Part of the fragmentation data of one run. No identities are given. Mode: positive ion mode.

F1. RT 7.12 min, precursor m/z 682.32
strong (>30%): 664.151
medium (5-30%): 410.191 600.048 602.100 619.447 637.272 638.310 639.224 646.154 646.895 663.619 665.291
weak (<5%): 324.279 324.986 373.277 434.406 438.395 481.002 502.161 546.306 550.573 581.382 592.203 597.344 610.475 618.270 620.342 628.058 636.319 640.412 647.717 649.721 651.122 655.443 663.098 666.933

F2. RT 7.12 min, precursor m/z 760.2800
strong (>30%): 723.918 742.176
medium (5-30%): 406.944 513.167 537.290 633.037 677.770 680.157 700.143 706.634 716.260 717.479 718.358 724.946 728.483 737.751 741.541 743.203 745.316 750.784
weak (<5%): 370.233 388.960 429.166 468.155 475.055 504.013 532.418 613.351 644.279 682.115 688.929 702.558 712.366 714.065 733.770 740.247

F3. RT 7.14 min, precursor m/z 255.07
strong (>30%): 87.953 129.946 148.032 162.010 179.914 236.077
medium (5-30%): 88.875 101.995 114.013 116.008 138.874 148.985 162.952 163.995 170.035 175.990 180.886 208.204 212.024 220.057 222.042 237.087
weak (<5%): 98.119 104.984 106.986 115.025 131.074 144.033 158.042 170.925 189.959 195.136 196.082 209.061 211.087 238.073

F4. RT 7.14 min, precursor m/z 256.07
strong (>30%): 87.919 149.995 182.029 237.075 238.067
medium (5-30%): 88.912 101.935 115.943 130.020 131.039 132.126 148.015 149.128 161.933 163.068 164.085 170.150 172.156 179.971 180.916 196.244 209.073 210.053 212.144 214.066 221.954 223.043 228.199 238.958
weak (<5%): 114.007 158.155 171.037 190.033 213.035 224.137 227.039

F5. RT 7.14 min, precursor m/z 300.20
strong (>30%): 282.099 283.147
medium (5-30%): 254.103 256.036 264.195
weak (<5%): 240.048 255.066 257.134 272.087 281.219

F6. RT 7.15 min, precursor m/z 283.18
strong (>30%): 88.874 132.991 177.003 265.108
medium (5-30%): 195.154 219.131 220.886 223.087 237.011 237.993 239.050 247.033 251.078 255.134 264.167 265.962
weak (<5%): 149.132 155.153 167.095 175.194 181.016 182.142 183.215 193.984 201.139 208.080 209.188 213.131 222.044 224.196 225.215 241.100 247.825 251.973 268.836

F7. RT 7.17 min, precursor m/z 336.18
strong (>30%): 318.190
medium (5-30%): 263.138 274.009 276.085 278.209 290.158 291.123 292.175 300.179 319.177 327.404
weak (<5%): 209.994 222.112 236.078 246.214 247.071 258.183 260.231 262.119 264.119 272.334 275.268 277.212 293.005 294.174 301.207 304.104 305.277 306.272 308.240 313.173 317.251

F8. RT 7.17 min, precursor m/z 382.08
strong (>30%): 364.103
medium (5-30%): 294.181 320.241 322.214 336.167 338.118 346.068 347.008 363.086 364.706 365.219
weak (<5%): 235.896 240.129 268.010 276.240 292.033 300.226 304.159 309.200 310.099 321.180 328.137 343.879 349.981 351.120 354.178 373.071

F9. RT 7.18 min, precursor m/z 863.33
strong (>30%): 801.359 819.317 827.020 844.488 845.227
medium (5-30%): 313.151 332.157 414.393 420.029 461.332 479.187 503.097 549.733 568.486 578.420 599.747 619.476 629.820 652.280 652.820 683.330 745.396 757.191 759.458 764.058 778.143 781.343 802.933 807.388 812.225 816.095 817.051 840.496 841.245 846.158 853.828

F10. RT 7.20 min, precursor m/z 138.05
strong (>30%): 96.004 109.995 119.921
medium (5-30%): 69.011 82.013 83.915 94.994 96.939 108.882 110.910 121.111
weak (<5%): 56.002 103.960 119.040 122.011

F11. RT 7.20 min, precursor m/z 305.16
strong (>30%): 287.085 288.117
medium (5-30%): 206.177 243.114 245.114 246.059 259.092 260.030 261.081 262.054 269.088 277.007 286.132 295.942
weak (<5%): 146.116 166.107 186.111 190.142 191.038 200.973 202.119 207.091 217.028 231.079 232.177 233.127 240.986 242.298 244.151 258.053 263.020 270.085 273.106 274.165 275.001 276.219

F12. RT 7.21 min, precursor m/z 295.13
strong (>30%): 166.050 276.039 277.094
medium (5-30%): 119.991 208.203 233.000 234.133 235.150 249.094 250.023 251.124 252.119 259.113 263.116 267.102 278.034 295.127
weak (<5%): 177.135 180.989 192.975 194.870 199.041 206.077 207.060 216.054 221.171 222.181 223.104 230.104 231.076 232.088 236.167 237.296 238.149 248.076 258.151

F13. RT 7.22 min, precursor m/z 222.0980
strong (>30%): 115.999 130.001 203.985
medium (5-30%): 98.014 144.038 147.971
weak (<5%): 161.955

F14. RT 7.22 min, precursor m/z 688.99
strong (>30%): 670.152 671.127
medium (5-30%): 518.409 535.207 569.997 609.018 626.411 627.198 635.087 644.323 645.226 651.896 652.439 653.074 657.212 660.507 666.187 666.825 672.341 679.401 680.102
weak (<5%): 441.417 455.084 463.451 473.361 482.985 524.138 542.493 567.303 572.274 587.481 594.261 616.513 634.509 640.880 654.038

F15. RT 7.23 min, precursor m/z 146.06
strong (>30%): 127.926
medium (5-30%): 88.045 89.071 90.045 99.915 101.853 103.940 117.908 129.046

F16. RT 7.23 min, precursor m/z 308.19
strong (>30%): 290.127 291.185
medium (5-30%): 244.075 246.146 247.179 248.075 249.139 262.179 263.214 264.150 272.199 276.132 280.213 289.178
weak (<5%): 150.032 194.156 203.134 205.115 208.150 231.189 233.268 234.101 238.189 240.054 250.216 261.086 265.181 265.973 277.176 299.066

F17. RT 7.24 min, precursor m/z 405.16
strong (>30%): 286.110 387.172
medium (5-30%): 256.174 304.070 359.089 361.251 369.108 386.223 388.158
weak (<5%): 126.061 228.104 238.090 343.120 344.272 360.177 362.115 395.984 405.161

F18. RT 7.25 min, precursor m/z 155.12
strong (>30%): 72.920 137.003
medium (5-30%): 94.962 96.875 109.005 109.947 110.853 112.892 127.047 137.998
weak (<5%): 92.889 98.050 111.951 113.963 119.117

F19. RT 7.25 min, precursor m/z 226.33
strong (>30%): 208.057
medium (5-30%): 97.984 116.115 132.070 152.075 166.171 180.102 184.107 198.132 209.009
weak (<5%): 134.035 146.034 149.185 149.989 154.100 156.077 167.095 181.211 183.087 191.003 194.157

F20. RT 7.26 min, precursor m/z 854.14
strong (>30%): 810.314 835.242 835.948 836.451 837.022
medium (5-30%): 267.206 458.063 465.475 482.988 493.097 601.345 651.222 656.208 697.462 718.429 719.132 720.082 724.223 741.228 743.486 744.946 767.148 773.399 774.169 792.500 798.439 800.273 801.453 806.295 807.415 816.833 817.433 817.956 822.035 823.388 831.418

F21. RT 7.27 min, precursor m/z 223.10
strong (>30%): 130.080 204.123
medium (5-30%): 88.004 98.103 116.066 144.109 148.033
weak (<5%): 205.036

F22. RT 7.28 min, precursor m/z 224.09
strong (>30%): 115.995 205.050 206.005
medium (5-30%): 87.969 98.026 117.082 129.981 131.016 132.010 144.076 144.985 146.095 148.017 149.057 150.013
weak (<5%): 98.945 163.055 164.026 178.082 204.087

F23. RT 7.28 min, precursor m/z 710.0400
strong (>30%): 691.135 692.163
medium (5-30%): 447.183 554.136 584.334 593.364 594.517 620.229 621.618 647.251 648.130 656.559 660.825 665.255 666.292 673.046 673.914 692.935
weak (<5%): 385.233 389.237 546.924 598.460 605.245 613.112 627.678 643.896 657.188 663.498 664.378 674.768 678.842 684.785 687.396 693.681 694.310 700.650

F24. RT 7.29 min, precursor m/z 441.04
strong (>30%): 422.203 423.169
medium (5-30%): 353.028 362.152 378.228 379.176 380.175 381.108 394.191 395.137 396.130 397.194 404.233 405.023 424.176 431.191 431.735
weak (<5%): 321.291 351.238 352.173 353.850 359.894 361.141 363.286 366.362 367.299 368.092 377.052 382.174 398.147 406.159 408.198 408.966 418.455 432.522

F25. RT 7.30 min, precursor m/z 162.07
strong (>30%): 118.965 119.892
weak (<5%): 134.018 137.914 144.019 144.869

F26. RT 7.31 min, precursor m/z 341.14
strong (>30%): 323.098
medium (5-30%): 279.116 280.156 281.039 295.134 296.065 297.133 304.250 304.998 309.159 322.142 324.142
weak (<5%): 184.969 206.191 238.285 254.303 257.061 259.233 266.120 266.994 276.200 277.003 278.117 282.079 294.056 298.093 306.093 312.051 313.102 331.747 332.686

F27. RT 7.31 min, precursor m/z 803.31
strong (>30%): 758.985 767.075 784.792 785.305
medium (5-30%): 356.163 406.312 447.133 560.425 586.307 591.009 598.368 618.782 621.253 647.086 655.400 661.304 669.739 689.974 703.175 711.338 712.435 716.426 723.083 740.351 741.265 742.780 744.570 745.342 746.279 748.845 764.952 768.056 786.578 790.112 793.416 794.763

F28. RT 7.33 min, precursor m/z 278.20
strong (>30%): 174.035
medium (5-30%): 156.090 236.103 260.114
weak (<5%): 218.140 232.128 234.109

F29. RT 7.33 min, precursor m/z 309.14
strong (>30%): 265.117 290.213 291.079
medium (5-30%): 247.163 262.173 263.106 264.204 273.152 281.165 292.014
weak (<5%): 207.055 222.121 232.211 233.052 234.177 236.064 248.155 249.196 250.227 255.309 259.316 266.124 267.157 277.039 280.251 294.012 299.930

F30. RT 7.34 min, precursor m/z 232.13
strong (>30%): 185.946 204.126 214.031
medium (5-30%): 161.142 172.170 175.962 187.077 188.173 190.071 196.002 197.000 203.234 214.959 216.928
weak (<5%): 133.059 144.924 145.894 157.994 160.105 162.046 164.111 174.031 189.244 191.079 200.202 201.149 202.002 209.088 223.124

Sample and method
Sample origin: Ircinia campana
Instrument: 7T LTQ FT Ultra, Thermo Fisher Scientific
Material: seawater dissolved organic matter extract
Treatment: exhalent seawater
Setting: near-shore hard bottom reef
Method: reverse phase LC, positive ESI, FT-ICR
Study: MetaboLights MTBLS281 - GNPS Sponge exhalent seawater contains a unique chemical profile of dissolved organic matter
